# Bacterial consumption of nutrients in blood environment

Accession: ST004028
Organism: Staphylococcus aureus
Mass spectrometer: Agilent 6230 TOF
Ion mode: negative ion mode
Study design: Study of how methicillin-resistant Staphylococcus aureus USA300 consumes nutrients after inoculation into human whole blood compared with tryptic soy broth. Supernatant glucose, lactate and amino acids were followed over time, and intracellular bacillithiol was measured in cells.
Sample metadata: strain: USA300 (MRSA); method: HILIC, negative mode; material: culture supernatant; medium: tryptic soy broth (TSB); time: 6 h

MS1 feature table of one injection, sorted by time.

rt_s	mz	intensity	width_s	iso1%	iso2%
252	162.022	4.4e4	11	-	-
252	464.214	2.8e4	28	-	-
252	276.016	2.4e4	12	-	-
252	417.123	1.7e4	16	-	-
252	421.192	1.5e4	9	-	-
252	511.131	1.1e4	25	-	-
252	182.036	9.1e3	19	-	-
252	194.929	9.0e3	9	-	-
252	1021.598	7.7e3	6	-	-
252	177.064	7.3e3	37	-	-
253	488.232	3.6e4	23	-	-
253	353.151	3.2e4	25	-	-
253	529.248	2.4e4	48	-	-
253	573.495	2.0e4	59	-	-
253	351.093	1.6e4	26	-	-
253	239.051	1.3e4	17	-	-
253	173.054	9.8e3	16	-	-
253	594.291	9.7e3	20	-	-
253	534.294	9.3e3	17	-	-
253	470.207	7.7e3	9	-	-
253	194.904	7.2e3	16	-	-
253	181.021	5.7e3	29	-	-
254	571.496	4.8e4	64	-	-
254	449.249	4.7e4	42	-	-
254	448.227	3.9e4	16	-	-
254	365.198	3.5e4	41	-	-
254	444.176	3.0e4	32	-	-
254	509.247	2.1e4	48	-	-
254	209.031	2.1e4	20	-	-
254	406.195	1.6e4	59	-	-
254	539.353	1.3e4	41	-	-
254	430.231	1.1e4	42	-	-
254	459.317	9.5e3	47	-	-
254	538.222	8.7e3	34	-	-
254	243.050	8.6e3	6	-	-
254	542.283	7.1e3	15	-	-
254	445.075	6.3e3	19	-	-
254	560.286	5.9e3	7	-	-
255	166.017	1.8e4	13	-	-
255	602.288	1.7e4	24	-	-
255	139.013	1.4e4	16	-	-
255	175.981	1.2e4	72	-	-
255	275.096	1.2e4	7	-	-
255	456.209	1.2e4	9	-	-
255	483.199	1.2e4	22	-	-
255	244.037	8.7e3	14	-	-
255	385.155	7.9e3	13	-	-
255	456.110	7.4e3	10	-	-
255	333.144	6.8e3	13	-	-
255	543.689	5.9e3	7	-	-
255	571.271	5.9e3	11	-	-
256	206.055	4.1e4	23	-	-
256	482.155	3.1e4	33	-	-
256	471.274	3.0e4	42	31	-
256	409.189	1.4e4	13	-	-
256	547.228	1.2e4	29	-	-
256	576.324	8.8e3	18	-	-
256	375.087	8.6e3	16	-	-
256	519.223	8.2e3	16	-	-
256	399.164	7.9e3	20	-	-
256	437.044	7.6e3	8	-	-
256	656.299	6.3e3	21	-	-
257	130.956	3.8e4	63	-	-
257	485.255	3.8e4	22	-	-
257	208.933	3.1e4	26	-	-
257	263.996	2.6e4	31	-	-
257	380.090	2.5e4	19	-	-
257	540.252	2.3e4	35	-	-
257	390.153	2.2e4	18	-	-
257	119.946	1.8e4	19	-	-
257	541.253	1.6e4	49	-	-
257	318.111	1.6e4	35	-	-
257	94.924	1.5e4	49	-	-
257	360.177	1.4e4	21	-	-
257	735.451	1.4e4	55	58	52
257	450.249	1.3e4	46	-	-
257	317.105	1.2e4	6	-	-
257	468.216	9.5e3	6	-	-
257	530.234	9.0e3	12	-	-
257	423.188	8.8e3	9	-	-
257	468.138	8.2e3	6	-	-
257	605.267	8.1e3	13	-	-
257	746.407	7.3e3	22	-	-
257	654.309	5.7e3	12	-	-
258	442.204	2.4e4	18	-	-
258	507.246	2.2e4	49	-	-
258	374.203	2.0e4	12	-	-
258	357.121	1.9e4	6	-	-
258	466.144	1.6e4	8	-	-
258	239.089	1.4e4	14	-	-
258	202.044	1.3e4	24	-	-
258	624.305	1.2e4	40	-	-
258	501.234	1.0e4	9	-	-
258	711.331	1.0e4	28	-	-
258	431.182	8.2e3	19	-	-
258	103.001	8.1e3	57	-	-
258	452.149	7.8e3	12	-	-
258	347.137	6.8e3	16	-	-
258	268.900	6.3e3	10	-	-
259	116.927	3.6e4	66	-	-
259	538.357	3.2e4	37	-	-
259	315.110	2.5e4	29	-	-
259	315.151	1.8e4	31	-	-
259	170.943	1.7e4	57	-	-
259	371.149	1.5e4	54	-	-
259	314.205	1.5e4	24	-	-
259	218.040	1.2e4	16	-	-
259	466.251	1.0e4	23	-	-
259	424.174	8.5e3	16	-	-
259	510.242	7.2e3	42	-	-
259	121.943	7.0e3	11	-	-
259	306.918	6.1e3	9	-	-
259	201.050	6.0e3	6	-	-
260	408.186	4.6e4	53	-	-
260	475.263	4.1e4	45	-	-
260	428.190	2.8e4	37	-	-
260	372.149	2.1e4	27	-	-
260	243.133	2.1e4	46	-	-
260	146.963	1.6e4	41	-	-
260	422.189	1.6e4	18	-	-
260	413.191	1.5e4	20	-	-
260	220.069	1.3e4	51	-	-
260	311.161	1.1e4	45	-	-
260	308.098	1.0e4	8	-	-
260	128.034	1.0e4	70	-	-
260	491.250	9.9e3	7	-	-
260	272.077	9.9e3	11	-	-
260	432.173	7.4e3	9	-	-
260	503.261	7.4e3	12	-	-
260	313.098	6.4e3	12	-	-
260	536.268	6.2e3	5	-	-
260	172.942	5.7e3	12	-	-
261	178.026	3.0e4	10	-	-
261	92.927	2.3e4	46	-	-
261	331.171	1.9e4	5	-	-
261	285.085	1.6e4	39	-	-
261	397.170	1.6e4	43	-	-
261	166.061	1.1e4	32	-	-
261	232.056	7.5e3	28	-	-
261	606.299	7.0e3	35	-	-
262	208.970	3.8e4	44	-	-
262	200.046	3.7e4	23	-	-
262	437.229	3.3e4	56	-	-
262	467.216	2.7e4	47	-	-
262	531.241	2.6e4	13	32	-
262	142.049	2.3e4	11	-	-
262	402.157	2.2e4	20	-	-
262	398.164	2.1e4	66	-	-
262	256.044	2.0e4	10	-	-
262	407.173	1.8e4	18	-	-
262	649.512	1.7e4	47	42	-
262	360.182	1.5e4	8	-	-
262	476.258	1.4e4	23	-	-
262	180.024	1.2e4	9	-	-
262	197.962	1.1e4	28	-	-
262	460.175	9.1e3	14	-	-
262	515.233	8.7e3	11	-	-
262	502.238	7.3e3	32	-	-
262	560.298	7.1e3	6	-	-
262	498.281	6.9e3	12	-	-
262	652.336	6.8e3	12	-	-
262	482.255	6.5e3	8	-	-
262	492.228	6.4e3	8	-	-
262	677.543	6.4e3	22	-	-
262	549.256	6.3e3	10	-	-
262	203.058	6.1e3	10	-	-
263	192.031	4.8e4	13	13	-
263	479.260	4.6e4	45	34	-
263	382.185	4.3e4	59	-	-
263	392.178	3.2e4	6	-	-
263	238.986	3.0e4	27	-	-
263	306.024	2.8e4	12	-	-
263	381.190	2.4e4	42	-	-
263	255.026	2.4e4	13	-	-
263	386.150	2.2e4	39	-	-
263	477.253	2.0e4	35	-	-
263	164.070	2.0e4	30	-	-
263	511.234	1.9e4	30	-	-
263	513.242	1.8e4	52	-	-
263	316.145	1.6e4	14	-	-
263	303.150	1.5e4	23	-	-
263	298.104	1.5e4	48	-	-
263	427.191	1.5e4	9	-	-
263	383.165	1.3e4	42	-	-
263	299.096	1.2e4	51	-	-
263	406.120	1.2e4	32	-	-
263	419.202	1.2e4	5	-	-
263	361.104	1.1e4	27	-	-
263	277.081	1.1e4	8	-	-
263	483.210	1.1e4	6	-	-
263	361.163	8.3e3	14	-	-
263	512.247	7.6e3	14	-	-
263	238.930	7.5e3	44	-	-
263	264.996	7.3e3	31	-	-
263	543.247	7.1e3	16	-	-
263	399.256	6.9e3	18	-	-
263	533.229	6.9e3	24	-	-
264	574.329	2.9e4	48	36	-
264	319.118	2.1e4	11	-	-
264	373.213	1.9e4	52	-	-
